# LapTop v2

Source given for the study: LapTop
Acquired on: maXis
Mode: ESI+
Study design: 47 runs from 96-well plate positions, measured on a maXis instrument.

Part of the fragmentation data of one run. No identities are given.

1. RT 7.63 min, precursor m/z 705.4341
142.9398   0.13
170.0279   0.06
219.1003   0.05
288.1383   0.08
297.9349   0.05
337.2856   0.05
365.1523   0.05
385.2182   0.05
401.2196   0.06
402.2274   0.05
403.2452   0.06
420.2237   0.08
480.8608   0.05
524.3698   0.05
571.4286   0.05
585.4301   0.17
586.4359   0.09
593.4019   0.06
643.4509   0.06
702.5007   0.08
703.4887   1.00
703.6551   0.05

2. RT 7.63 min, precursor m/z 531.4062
111.0862   0.53
149.1022   0.82
151.1097   0.59
159.0734   0.63
159.1110   0.55
163.1116   0.68
165.1446   0.78
211.2076   0.50
249.1217   0.58
253.0225   0.54
261.1785   0.64
275.1736   0.64
277.1597   0.54
301.1425   0.63
312.2477   0.62
427.3096   0.58
461.3271   0.70
487.3889   0.67
502.4206   0.59
517.3526   0.68
529.3413   0.55
529.4070   1.00

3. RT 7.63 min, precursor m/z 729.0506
113.8722   0.39
159.1185   0.48
307.2431   0.34
365.1333   0.50
387.2470   0.70
391.3466   0.38
430.2684   0.43
485.3627   0.36
537.3788   0.39
588.4332   0.35
645.7195   0.37
661.3574   0.74
661.4617   0.38
663.4291   0.39
665.4843   0.86
671.4269   0.41
725.4944   0.39
725.5894   0.37
726.5175   0.48
726.5759   0.36
727.4651   1.00
727.5041   0.87

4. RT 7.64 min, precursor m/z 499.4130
70.8983   0.58
97.1013   0.61
115.0508   0.57
120.8513   0.83
125.0984   0.46
143.0863   0.51
150.0848   0.62
182.8929   0.49
184.8860   0.49
191.1038   0.46
193.1202   1.00
224.1387   0.50
242.1407   0.46
257.9555   0.58
281.2434   0.46
285.2326   0.48
345.2318   0.52
361.2450   0.49
415.2733   0.52
422.1990   0.50
491.3744   0.50
497.3604   0.80

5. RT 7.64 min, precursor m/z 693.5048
125.0992   0.14
158.9644   0.12
211.0931   0.20
227.1309   0.15
227.1535   0.11
401.2255   0.17
409.2518   0.13
435.2411   0.17
437.2171   0.29
438.2174   0.21
451.6619   0.11
483.3661   0.13
503.3297   0.12
505.3487   0.37
506.3569   0.14
537.3674   0.11
675.4741   0.12
690.4305   0.12
690.4653   0.17
690.5262   0.20
691.5034   1.00
691.5706   0.15

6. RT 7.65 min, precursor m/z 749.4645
123.1220   0.22
185.1347   0.20
216.1289   0.19
267.1240   0.20
365.1450   0.27
381.3062   0.20
449.1888   0.21
453.2920   0.21
468.3588   0.19
491.2228   0.29
537.3609   0.21
559.3502   0.21
615.4585   0.20
619.4636   0.20
629.4510   1.00
630.4626   0.33
685.5000   0.26
745.5039   0.23
746.5228   0.32
747.4608   0.82
747.5032   0.69
747.5605   0.21

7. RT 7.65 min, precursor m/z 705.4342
109.0979   0.24
151.0390   0.23
239.0794   0.31
240.0875   0.25
281.1370   0.23
331.1783   0.24
359.2254   0.38
361.2341   0.25
377.2340   0.29
391.2251   0.24
394.3227   0.24
395.2078   0.23
465.2997   0.23
505.3449   0.23
561.3961   0.30
585.4322   0.87
590.4567   0.26
623.4741   0.23
647.4164   0.25
662.0580   0.23
702.4521   0.27
703.4908   1.00

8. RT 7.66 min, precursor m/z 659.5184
143.0104   0.42
153.1727   0.38
211.0951   0.46
227.1709   0.40
237.0713   0.51
255.1656   0.39
283.2649   0.43
287.1470   0.43
331.1725   0.45
339.9205   0.39
361.2328   0.54
370.0825   0.39
375.1988   0.39
377.2321   0.53
380.1615   0.58
387.2463   0.52
419.2545   0.63
499.3729   0.40
541.4116   1.00
656.4583   0.52
657.4427   0.64
657.4670   0.45

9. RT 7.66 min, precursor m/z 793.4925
125.0029   0.46
125.1029   0.33
157.0925   0.27
195.1311   0.28
207.1068   0.29
209.1034   0.29
283.1061   0.38
293.1866   0.32
321.1801   0.30
329.1765   0.28
351.2058   0.35
353.2444   0.36
361.2794   0.29
389.3080   0.32
497.3111   0.35
611.4716   0.32
673.4886   0.48
674.4707   0.47
675.4282   0.28
735.4740   0.33
776.5534   0.29
791.5896   1.00

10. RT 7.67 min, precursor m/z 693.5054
125.0947   0.28
211.0945   0.26
212.1107   0.16
233.0776   0.13
311.2933   0.17
323.0256   0.13
401.2260   0.15
402.2204   0.17
409.2612   0.22
426.3779   0.13
435.2259   0.19
437.2128   0.41
438.2190   0.21
439.2218   0.16
505.3499   0.47
506.3485   0.13
507.3542   0.19
624.4583   0.14
664.9220   0.14
690.4546   0.27
690.5727   0.14
691.5035   1.00

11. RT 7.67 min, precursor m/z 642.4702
152.1188   0.13
233.1292   0.15
288.2469   0.12
293.2891   0.14
317.1728   1.00
325.1592   0.13
345.2307   0.13
349.2720   0.19
389.2221   0.12
393.3602   0.13
421.3473   0.13
430.3255   0.13
533.3815   0.12
543.3866   0.14
559.3989   0.12
577.4016   0.15
614.5198   0.12
621.8967   0.14
623.4932   0.12
639.4495   0.41
640.3741   0.17
640.4516   0.19

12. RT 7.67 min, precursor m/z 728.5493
111.0194   0.79
171.1060   0.73
210.0940   0.77
231.2475   0.73
328.2935   0.68
329.2468   0.94
429.3354   0.72
430.2794   0.70
455.1939   0.69
507.3747   0.77
589.3996   0.77
642.9320   1.00
647.4697   0.91
648.4763   0.80
663.4833   0.85
724.4460   0.69
725.4179   0.80
725.4740   0.73
725.5129   0.86
725.5919   0.99
725.8349   0.89
726.5739   0.91

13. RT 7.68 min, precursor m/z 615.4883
121.1009   0.54
151.1120   0.79
158.9659   0.54
164.1472   0.64
201.1550   0.57
248.2379   0.54
292.2003   0.58
302.2588   0.58
315.1629   0.66
318.1761   0.57
329.2358   0.58
330.2361   0.94
333.1628   1.00
362.1875   0.54
389.2794   0.65
439.4688   0.58
457.2029   0.57
487.3372   0.61
518.3336   0.55
538.2100   0.67
613.3627   0.59
613.4607   0.99

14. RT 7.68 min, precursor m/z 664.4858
211.0947   0.19
219.1272   0.15
319.1871   0.18
337.1135   0.22
337.2534   0.20
352.2169   0.29
390.2389   0.18
407.2304   0.18
409.2582   0.18
421.2484   0.23
439.3938   0.16
507.3620   0.19
523.3711   0.19
549.3641   0.15
593.3827   0.15
595.3430   0.20
619.4008   0.20
661.3663   0.38
661.4582   1.00
661.5415   0.25
662.3576   0.25
662.4658   0.70

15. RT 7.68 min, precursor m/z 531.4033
91.0495   0.36
125.0742   0.47
145.1085   0.65
210.2180   0.42
222.1252   0.36
238.0984   0.42
239.1459   0.44
243.1231   0.47
247.0988   0.36
249.1316   0.36
256.1642   0.38
265.1371   0.37
277.1405   0.43
294.1445   0.41
319.1878   0.37
329.2395   0.47
339.3015   0.40
417.2884   0.47
418.3109   0.35
475.3466   0.43
528.3887   0.59
529.3930   1.00

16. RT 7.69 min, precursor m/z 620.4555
121.1030   0.16
203.1452   0.16
217.1445   0.18
223.0982   0.23
237.0744   0.16
261.1446   0.19
313.2613   0.22
335.2002   0.17
347.2270   0.16
361.2136   0.22
381.1897   0.16
415.2737   0.27
463.3428   0.17
463.3886   0.16
526.3027   0.17
533.3258   0.17
550.4435   0.17
551.3458   0.16
583.5719   0.16
617.3334   0.16
617.4385   1.00
618.4385   0.74

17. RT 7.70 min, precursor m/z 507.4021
76.0366   0.28
99.9811   0.32
167.0361   0.26
181.1010   0.26
189.0842   0.28
195.0970   1.00
197.1252   0.37
214.0699   0.28
240.7412   0.34
249.1052   0.26
251.1282   0.28
256.7690   0.31
261.1338   0.29
313.2709   0.51
328.8411   0.28
334.7962   0.28
369.1726   0.34
370.1054   0.28
393.1784   0.30
466.3126   0.30
505.3493   0.37
505.3828   0.44

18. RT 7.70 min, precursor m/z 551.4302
107.8862   0.23
161.1217   0.22
171.1033   0.25
203.0772   0.26
209.0804   0.38
211.0921   0.73
239.1167   0.40
241.0066   0.29
280.1542   0.22
299.1672   0.29
307.1809   0.38
313.1991   0.25
326.2786   0.27
337.2750   0.24
341.3092   0.58
342.3023   0.23
349.1927   0.23
427.3060   0.23
431.8603   0.24
494.5671   0.23
548.4097   0.65
549.3798   1.00

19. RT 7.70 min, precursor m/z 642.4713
216.8282   0.13
278.1375   0.17
317.1728   1.00
318.1833   0.34
347.2160   0.20
358.2432   0.13
386.2067   0.35
401.2236   0.16
405.2948   0.14
463.2816   0.14
478.3224   0.16
481.3716   0.15
507.3599   0.19
531.3621   0.17
573.3755   0.14
598.4050   0.14
606.4124   0.13
609.9531   0.14
638.4315   0.14
639.4455   0.50
639.5408   0.20
640.4503   0.16

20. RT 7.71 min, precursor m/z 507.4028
95.0448   0.34
103.0808   0.40
119.0850   0.77
160.9551   0.38
167.0540   0.41
181.0823   0.46
195.0998   0.95
216.0090   0.41
223.1232   0.37
243.1104   0.37
249.1062   0.43
251.1250   0.72
259.0012   0.38
313.2756   1.00
315.2738   0.46
338.2873   0.33
345.3350   0.33
376.1938   0.48
385.2381   0.34
492.8924   0.35
496.7364   0.41
505.3548   0.93

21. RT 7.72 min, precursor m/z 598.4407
103.0283   0.44
107.0534   0.44
125.0936   0.40
143.1103   0.39
153.1259   0.44
173.1277   0.40
203.0573   0.44
250.1556   0.41
315.2067   0.39
317.1685   0.53
341.2086   0.40
369.3063   0.41
438.8182   0.40
533.3790   1.00
542.9345   0.43
594.1098   0.45
595.3911   0.56
595.4321   0.69
595.4927   0.60
595.8956   0.56
596.3715   0.52
596.4190   0.94

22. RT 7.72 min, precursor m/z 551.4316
125.0940   0.12
136.1159   0.12
139.0856   0.12
161.0914   0.14
179.0676   0.12
209.0811   0.13
210.0794   0.13
211.0941   0.62
212.1005   0.12
243.1208   0.19
253.1461   0.16
265.1433   0.16
267.1189   0.27
293.1898   0.12
307.2294   0.12
341.3051   0.28
342.2783   0.12
342.3072   0.16
384.0954   0.12
385.3435   0.17
461.3745   0.12
549.3754   1.00

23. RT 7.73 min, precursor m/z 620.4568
100.0865   0.23
137.0967   0.22
149.0902   0.23
195.0589   0.34
290.1911   0.22
311.2614   0.23
326.0056   0.23
347.2148   0.22
361.2053   0.33
362.2050   0.32
363.2158   0.48
363.2533   0.35
364.2500   0.32
377.2359   0.23
397.3836   0.26
449.3191   0.28
484.3780   0.22
522.3676   0.22
609.4816   0.23
617.4366   1.00
617.9075   0.42
618.4468   0.56

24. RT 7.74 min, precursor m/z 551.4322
90.0182   0.08
107.0839   0.10
121.0996   0.17
142.0964   0.09
151.1075   0.14
185.1201   0.10
209.0765   0.14
211.0932   0.34
212.0990   0.09
245.1494   0.10
262.7238   0.08
265.1092   0.10
267.1184   0.12
273.1623   0.09
310.1469   0.09
332.2034   0.09
341.3047   0.33
436.5220   0.12
440.0440   0.08
448.2833   0.08
531.3770   0.09
549.3760   1.00

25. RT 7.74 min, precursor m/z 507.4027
54.9097   0.31
55.9461   0.26
95.0875   0.28
95.9485   0.32
105.8879   0.25
109.0980   0.31
123.8451   0.30
143.9776   0.26
151.9692   0.27
163.1118   0.29
169.0546   0.32
171.1033   0.32
195.1229   0.32
229.1460   0.34
245.1176   0.26
251.1245   0.51
268.1667   0.27
277.3158   0.29
313.2713   0.74
437.3783   0.26
456.4163   0.26
505.3492   1.00

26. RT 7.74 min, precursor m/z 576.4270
189.7877   0.12
214.0205   0.11
225.0748   0.11
233.0754   0.32
261.1371   0.11
295.1411   0.12
307.1913   0.11
313.2786   0.18
317.1727   0.23
319.1897   0.16
319.2342   0.15
347.1927   0.12
351.1911   0.11
364.3059   0.12
423.3363   0.11
449.3154   0.11
453.7226   0.14
507.3709   0.64
512.2169   0.13
561.4246   0.13
573.3756   1.00
574.3815   0.41

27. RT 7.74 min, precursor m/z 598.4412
141.0907   0.27
173.1383   0.31
217.0948   0.34
226.9478   0.29
279.1468   0.27
321.2379   0.51
333.1973   0.28
341.2455   0.29
345.1942   0.27
345.2018   0.33
365.1348   0.30
371.2695   0.31
418.3065   0.29
486.3321   0.27
531.3944   0.28
533.3813   1.00
562.3721   0.35
595.0370   0.30
595.4310   0.52
596.4270   0.39
596.4671   0.63
596.6923   0.33

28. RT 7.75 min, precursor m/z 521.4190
109.0606   0.33
140.9986   0.24
163.0763   0.25
175.0510   0.27
209.1150   0.89
210.1256   0.24
215.7462   0.28
229.1535   0.24
237.1449   0.25
240.1308   0.25
267.1483   0.30
294.2160   0.27
312.3220   0.27
316.9533   0.25
319.2242   0.24
346.9853   0.33
368.7717   0.28
375.1688   0.27
440.9413   0.25
502.3189   0.24
518.3602   0.25
519.3649   1.00

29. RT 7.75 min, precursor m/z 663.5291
94.9247   0.25
119.0786   0.24
159.1113   0.24
211.0929   0.36
229.2167   0.30
281.1404   0.29
313.2734   0.31
323.1362   0.27
331.1785   0.37
339.2318   0.26
347.1891   0.28
351.2132   0.38
353.2345   0.29
361.2325   0.35
387.2527   0.27
409.2285   0.48
410.2481   0.29
456.3756   0.24
477.3507   0.30
576.3755   0.25
660.4521   0.30
661.4575   1.00

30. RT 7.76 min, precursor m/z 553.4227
211.0949   0.06
317.1661   0.03
341.3015   0.03
550.3803   0.06
551.3034   0.04
551.3906   1.00

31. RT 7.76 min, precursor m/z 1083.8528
125.1008   0.36
153.0891   0.39
158.9884   0.34
180.1203   0.34
226.9527   0.61
245.1021   0.35
272.1936   0.37
277.2065   0.34
322.7824   0.36
323.0433   0.35
429.2844   0.41
465.1971   0.49
466.3257   0.35
483.3810   0.41
522.3818   0.46
551.3879   1.00
552.3964   0.68
609.4280   0.36
649.4197   0.50
949.6975   0.41
1080.7622   0.43
1081.7108   0.61

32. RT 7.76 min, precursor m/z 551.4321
88.0611   0.39
139.1136   0.40
147.1228   0.45
170.0956   0.38
211.0742   0.34
212.7830   0.41
213.1196   0.39
273.0506   0.41
273.1656   0.54
327.2170   0.36
331.2545   0.33
341.3029   0.34
369.4326   0.39
371.2446   0.35
371.2734   0.36
433.8920   0.37
447.2916   0.64
455.5416   0.41
489.9128   0.36
548.3621   0.38
548.4048   0.38
549.3757   1.00

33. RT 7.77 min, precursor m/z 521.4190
74.9447   0.29
75.9968   0.24
80.0363   0.23
103.0567   0.26
146.0754   0.33
209.1135   0.58
224.1331   0.28
235.1281   0.28
240.1308   0.22
265.1390   1.00
266.1418   0.21
293.1630   0.23
313.2701   0.39
374.4027   0.23
429.3022   0.28
451.3115   0.24
451.3495   0.21
453.3627   0.22
465.0684   0.29
465.3557   0.22
496.7411   0.22
519.3708   0.93

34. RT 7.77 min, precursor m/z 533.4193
92.9875   0.34
173.1514   0.35
195.1005   0.96
200.1380   0.35
221.1161   0.82
222.1192   0.38
229.0873   0.42
229.1384   0.59
251.1273   0.66
252.9913   0.48
263.1720   0.31
272.8140   0.36
274.8048   0.38
277.1391   0.49
279.1501   0.32
321.2338   0.31
339.2824   0.61
393.2654   0.32
420.3304   0.36
474.3775   0.35
488.3823   0.45
531.3680   1.00

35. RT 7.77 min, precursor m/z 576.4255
135.1202   0.27
171.1033   0.20
177.0881   0.21
209.0805   0.20
211.0986   0.23
230.2898   0.20
239.7673   0.20
263.2365   0.20
263.8240   0.22
265.1306   0.27
289.1861   0.20
299.9708   0.21
308.2343   0.23
317.1744   0.77
319.1818   0.33
320.2330   0.20
323.1934   0.20
337.1015   0.21
569.6436   0.23
573.4191   1.00
574.4083   0.31
574.5400   0.26

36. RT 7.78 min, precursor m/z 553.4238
313.2610   0.16
551.3915   1.00

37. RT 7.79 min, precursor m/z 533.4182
119.9829   0.29
131.1030   0.29
209.9007   0.29
215.0632   0.29
221.1138   0.69
228.1220   0.33
243.1198   0.31
251.1275   0.60
275.1245   0.29
277.1444   0.61
277.1865   0.29
278.1375   0.30
290.7843   0.32
339.2841   0.40
417.3186   0.29
473.2129   0.29
482.9305   0.47
486.4547   0.40
495.3944   0.33
531.3660   1.00
531.4249   0.44
531.8622   0.30

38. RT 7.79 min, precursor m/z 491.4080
93.0680   0.11
135.1225   0.09
146.1138   0.11
161.1015   0.10
217.1149   0.11
218.1420   0.12
234.1198   0.09
234.9116   0.08
235.1291   1.00
236.1320   0.21
242.0450   0.10
275.1541   0.08
319.1413   0.08
341.1278   0.10
429.2401   0.08
429.3391   0.10
432.2654   0.09
454.7904   0.09
473.2864   0.10
474.3513   0.08
488.3381   0.11
489.3669   0.10

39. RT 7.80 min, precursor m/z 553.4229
331.2508   0.24
489.3599   0.24
550.3944   0.65
550.7081   0.24
551.3942   1.00
551.6376   0.26

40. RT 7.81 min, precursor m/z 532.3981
189.0952   0.40
197.1335   0.43
221.1103   0.38
224.9674   0.39
233.1016   0.43
249.1125   1.00
261.1451   0.50
263.1590   0.38
306.1708   0.37
339.2880   0.57
344.1351   0.47
368.3440   0.37
417.3333   0.49
465.3899   0.77
467.3567   0.37
473.3946   0.40
476.3934   0.38
489.3267   0.39
517.3638   0.36
529.3682   0.62
529.4168   0.46
530.3944   0.63

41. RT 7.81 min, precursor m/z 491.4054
45.8998   0.17
65.0243   0.13
105.0648   0.12
155.0018   0.10
164.1547   0.10
217.0859   0.11
218.1068   0.10
233.1164   1.00
234.1196   0.26
235.1299   0.68
236.7439   0.09
237.1387   0.10
249.1502   0.12
326.9291   0.10
328.1563   0.11
431.2655   0.12
452.3130   0.10
466.2139   0.11
472.3006   0.09
488.3425   0.13
489.3432   0.67
489.3946   0.17

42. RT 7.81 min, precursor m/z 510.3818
95.0855   0.13
158.9632   0.14
166.0882   0.17
177.1197   0.22
217.1182   0.15
224.1270   0.16
229.1534   0.16
231.1006   0.19
251.1568   0.13
263.1686   0.15
301.2050   0.14
393.9359   0.16
441.3333   0.18
442.3297   0.13
453.2736   0.14
463.3544   0.14
467.3486   1.00
468.3520   0.30
469.3599   0.25
492.5703   0.15
507.3542   0.37
508.3615   0.17

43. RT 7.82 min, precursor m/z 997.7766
158.9635   0.82
284.1492   0.55
293.2820   0.56
327.0981   0.60
387.2079   0.53
395.1841   0.52
426.7636   0.58
491.3825   0.77
531.3633   0.54
533.4774   1.00
535.3854   0.62
699.4612   0.90
717.4726   0.55
819.5947   0.54
929.6422   0.62
993.6372   0.59
993.6985   0.60
994.6982   0.67
995.6429   0.71
995.6628   0.54
995.6788   0.60
995.7025   0.81

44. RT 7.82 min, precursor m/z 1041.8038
158.9593   0.40
195.0840   0.50
226.9542   1.00
305.1591   0.67
317.1703   0.52
337.2399   0.43
367.2151   0.52
430.9186   0.66
472.2617   0.43
489.3232   0.41
533.3856   0.50
555.3814   0.61
573.4077   0.66
574.4259   0.57
575.4113   0.53
578.3715   0.42
589.4058   0.53
641.4977   0.42
667.4261   0.42
704.2732   0.43
1038.6796   0.76
1039.7307   0.53

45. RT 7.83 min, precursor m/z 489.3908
133.1012   0.04
142.0844   0.03
233.1155   1.00
234.1202   0.15
403.1458   0.03
442.0023   0.03
487.3547   0.04

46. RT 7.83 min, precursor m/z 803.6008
95.0971   0.06
175.1062   0.05
189.0188   0.18
233.1147   0.10
301.1401   0.08
302.1429   0.05
305.1973   0.07
327.0333   0.07
413.2659   1.00
414.2702   0.21
415.2711   0.08
461.2536   0.06
478.3615   0.06
490.3531   0.08
491.2426   0.06
520.3016   0.06
555.0205   0.05
755.4799   0.05
799.5439   0.07
800.0413   0.11
801.5510   0.08
801.5654   0.06

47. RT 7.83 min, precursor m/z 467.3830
103.0546   0.67
105.0689   1.00
129.9874   0.74
133.0959   0.52
135.0785   0.69
155.0191   0.54
184.8885   0.59
213.0179   0.51
219.1387   0.77
265.9567   0.48
267.2262   0.72
301.1600   0.89
363.2437   0.82
388.9550   0.38
407.2567   0.31
413.2783   0.57
415.9832   0.67
430.2955   0.66
438.6724   0.31
462.3831   0.33
465.3582   0.41

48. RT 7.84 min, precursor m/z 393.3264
67.0393   0.16
121.0264   0.20
133.0156   0.10
143.1269   0.11
145.1012   0.15
149.0224   1.00
150.0280   0.12
151.0341   0.12
151.0805   0.10
159.1162   0.12
168.0322   0.10
184.1187   0.11
185.1320   0.10
199.1461   0.10
213.1660   0.11
233.0803   0.12
256.1703   0.10
263.0912   0.09
364.3095   0.09
373.1607   0.11
377.2205   0.11
391.2103   0.12

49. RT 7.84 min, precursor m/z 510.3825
113.0991   0.18
157.8295   0.22
183.0706   0.18
191.1351   0.21
196.8042   0.18
201.1125   0.18
209.1207   0.19
209.1552   0.19
337.3005   0.26
379.6964   0.30
429.2971   0.25
443.3100   0.22
444.3425   0.19
464.3222   0.20
467.3488   1.00
468.3556   0.51
492.4952   0.20
494.4256   0.18
494.8988   0.26
507.3856   0.66
507.4286   0.18
507.4705   0.21

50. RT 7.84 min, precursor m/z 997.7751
105.0811   0.45
134.0635   0.45
149.0975   0.40
226.9550   0.55
227.1262   0.40
233.1173   0.48
355.2571   0.44
456.1697   0.45
477.3458   0.43
483.3850   0.57
489.3443   0.56
533.3822   1.00
535.2149   0.42
537.3759   0.79
642.4246   0.54
689.4332   0.42
792.5837   0.41
900.6234   0.50
902.1578   0.43
994.7070   0.47
995.6656   0.78
995.7131   0.57

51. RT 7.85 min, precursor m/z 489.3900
98.9380   0.03
139.1136   0.03
161.1395   0.05
171.0634   0.04
187.1506   0.03
210.2496   0.03
231.1100   0.04
233.1147   1.00
234.1189   0.11
235.1273   0.08
252.1223   0.03
293.9535   0.03
361.2003   0.03
431.3359   0.04
487.3395   0.04

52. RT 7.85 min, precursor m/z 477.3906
61.8864   0.90
119.0786   0.71
121.0637   0.92
134.0682   0.90
143.1128   0.87
152.0722   1.00
209.1438   0.79
235.1709   0.85
262.7496   0.63
273.1820   0.69
294.1649   0.85
334.1891   0.83
365.2593   0.71
382.4100   0.73
393.2931   0.75
412.9068   0.88
433.2668   0.71
454.8120   0.73
459.3568   0.71
462.2595   0.63
471.8040   0.63
475.3372   0.83

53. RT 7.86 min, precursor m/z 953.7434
139.0432   0.21
233.1128   0.92
247.1206   0.23
299.1724   0.24
347.1225   0.22
351.2151   0.27
421.0810   0.30
477.3570   1.00
478.3519   0.53
489.3534   0.86
490.3495   0.39
491.3638   0.70
512.3385   0.25
552.4239   0.25
634.4612   0.25
659.3672   0.29
699.4866   0.27
815.5934   0.25
949.5999   0.27
949.6789   0.30
950.6325   0.44
951.6288   0.31

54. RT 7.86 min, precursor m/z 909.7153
129.9903   0.35
158.9643   0.40
233.1136   0.51
263.2592   0.37
265.9601   0.57
337.2131   0.42
349.2300   0.36
429.2971   0.44
436.2816   0.35
447.3473   0.49
469.3323   0.37
489.3486   0.40
490.3506   0.36
523.3937   0.52
581.3563   0.35
613.3763   0.51
613.4203   0.52
662.4781   0.36
864.4656   0.36
905.6604   0.48
906.6171   0.65
907.6074   1.00

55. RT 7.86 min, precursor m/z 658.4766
126.1238   0.49
246.1475   0.77
256.1323   1.00
274.1438   0.94
277.1834   0.52
292.1602   0.54
310.1769   0.51
317.1733   0.52
344.2017   0.53
375.1689   0.56
375.2248   0.50
403.2488   0.49
405.2297   0.63
426.2657   0.84
549.3109   0.52
598.4031   0.51
599.3936   0.55
599.4330   0.50
655.4778   0.73
656.3993   0.50
656.4749   0.79
656.5453   0.65

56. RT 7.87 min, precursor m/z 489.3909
50.9364   0.07
69.0520   0.09
72.8949   0.06
92.0217   0.09
103.9935   0.08
142.0728   0.06
184.0785   0.09
202.0896   0.07
211.1387   0.07
231.0973   0.10
233.1140   1.00
234.1205   0.12
234.9717   0.08
235.1322   0.11
247.1394   0.07
248.1220   0.07
259.2480   0.06
296.2081   0.08
315.2600   0.09
433.0642   0.07
473.3605   0.13
487.2846   0.07

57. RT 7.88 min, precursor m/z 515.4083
62.0869   0.06
112.0001   0.08
126.0613   0.08
160.2069   0.06
223.1340   0.08
233.1151   1.00
234.1199   0.22
235.1309   0.16
236.1353   0.06
251.1599   0.07
261.1146   0.06
261.1514   0.11
262.1537   0.09
269.1642   0.09
271.1940   0.06
272.0265   0.06
387.3296   0.06
418.2377   0.07
429.2979   0.06
457.3390   0.06
513.3024   0.07
513.3966   0.07

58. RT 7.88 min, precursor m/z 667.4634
100.9459   0.07
129.1206   0.09
161.1118   0.07
184.1837   0.07
236.1387   0.07
240.1556   0.07
267.1485   0.08
333.1721   0.07
336.1952   0.08
353.2291   0.12
354.2289   0.08
409.2604   0.13
477.3666   0.10
536.4124   0.08
599.4257   1.00
600.4330   0.43
601.4314   0.21
621.4081   0.17
622.4142   0.12
663.4675   0.22
664.4843   0.19
665.4908   0.54

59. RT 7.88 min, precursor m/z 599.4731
135.1157   0.47
160.9225   0.42
170.1138   0.37
183.1112   0.43
203.0548   0.48
249.1034   0.70
281.1973   0.37
289.1440   0.39
311.1601   0.41
317.1755   1.00
318.2010   0.50
320.1873   0.41
343.1807   0.45
345.2038   0.87
347.0485   0.41
407.3094   0.38
439.2729   0.41
447.2695   0.41
551.3870   0.39
596.3722   0.76
596.4579   0.78
597.4241   0.80

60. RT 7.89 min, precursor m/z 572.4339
117.0691   0.14
133.0640   0.14
175.9152   0.12
202.1279   0.20
220.1292   0.15
230.1119   0.16
233.1110   0.13
247.1144   0.13
247.8214   0.12
248.1250   0.37
249.1399   0.17
259.1039   0.15
291.1474   0.12
303.1514   0.15
317.1702   1.00
319.1841   0.28
319.2269   0.13
356.2440   0.13
460.2593   0.38
507.4040   0.12
512.3682   0.18
570.4321   0.12

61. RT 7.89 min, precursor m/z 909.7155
107.0844   0.52
251.1350   0.53
286.9823   0.47
291.1951   0.49
319.6890   0.46
335.1887   0.67
351.2175   0.51
366.1341   0.46
405.1531   0.46
478.3708   0.54
515.3675   1.00
517.3471   0.51
523.2984   0.46
556.8076   0.50
593.3343   0.48
613.4706   0.46
615.4116   0.78
733.4635   0.54
905.6699   0.61
906.5512   0.62
906.6583   0.53
907.6100   0.58

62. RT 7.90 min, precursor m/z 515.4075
146.9490   0.08
156.0607   0.06
157.1133   0.07
174.9641   0.05
193.2384   0.08
203.1253   0.06
233.1130   1.00
234.1227   0.23
251.1306   0.09
261.1063   0.13
261.1477   0.45
261.1979   0.10
262.1543   0.22
263.1201   0.05
273.1423   0.06
297.2318   0.08
397.7814   0.06
417.1397   0.06
471.2983   0.06
512.3829   0.05
513.3242   0.06
513.3961   0.11

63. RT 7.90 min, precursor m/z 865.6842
149.0925   0.58
193.1417   0.54
226.9500   0.55
249.0810   0.60
258.1985   0.53
291.2014   0.82
319.1945   0.52
369.2756   0.53
372.4042   0.53
426.9318   0.56
441.2625   0.70
481.2798   0.67
490.3746   0.64
506.3645   0.65
553.3771   0.59
684.4087   0.55
793.5612   0.60
862.5725   0.76
862.6580   0.74
863.5811   1.00
863.5905   0.79
864.0847   0.68
